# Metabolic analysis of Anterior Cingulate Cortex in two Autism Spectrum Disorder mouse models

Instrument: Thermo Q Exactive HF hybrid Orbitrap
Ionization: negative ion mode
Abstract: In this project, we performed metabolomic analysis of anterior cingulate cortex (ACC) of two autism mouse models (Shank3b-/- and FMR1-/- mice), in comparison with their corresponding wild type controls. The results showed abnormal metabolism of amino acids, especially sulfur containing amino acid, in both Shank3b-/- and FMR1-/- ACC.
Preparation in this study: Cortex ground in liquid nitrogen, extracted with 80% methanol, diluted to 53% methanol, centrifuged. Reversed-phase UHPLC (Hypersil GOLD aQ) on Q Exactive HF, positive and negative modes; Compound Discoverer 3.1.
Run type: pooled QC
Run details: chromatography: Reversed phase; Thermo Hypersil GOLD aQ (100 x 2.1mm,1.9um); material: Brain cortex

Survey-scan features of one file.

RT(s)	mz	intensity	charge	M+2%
822	235.1710	2.7e5	-	-
822	431.2449	1.6e5	-	-
823	321.2443	5.3e5	1	-
823	299.2234	2.5e5	-	-
823	388.1496	1.1e5	-	-
824	521.3712	1.4e6	1	-
824	281.1741	5.8e5	-	-
824	376.1306	3.3e5	-	-
824	375.1331	3.2e5	-	-
824	287.2237	2.6e5	-	-
824	305.1957	2.4e5	-	-
824	299.0960	2.0e5	-	-
824	261.1884	2.0e5	-	-
824	132.9007	1.3e5	-	-
824	211.1709	7.2e5	1	-
824	363.0797	3.4e5	-	-
824	222.0230	2.8e5	-	-
824	150.0239	2.6e5	-	-
824	159.0454	1.1e5	-	-
825	237.1866	9.8e5	1	-
825	347.1517	2.5e5	-	-
825	746.5156	1.9e5	-	-
825	619.4447	1.3e5	-	-
825	386.1652	1.3e5	-	-
826	313.2394	7.4e5	-	-
826	278.2495	5.0e5	-	-
826	166.0409	4.1e5	-	-
826	150.0097	2.6e5	-	-
826	151.0069	1.8e5	-	-
826	239.0603	1.2e5	-	-
826	516.2744	1.2e5	-	-
827	255.1972	7.4e5	-	-
827	285.2441	4.5e5	-	-
827	654.4216	3.3e5	1	-
827	373.0456	3.0e5	-	-
827	440.1930	1.3e5	-	-
827	397.1701	1.2e5	-	-
827	311.2236	5.9e5	1	-
827	297.0480	2.8e5	-	-
827	115.9443	2.5e5	-	-
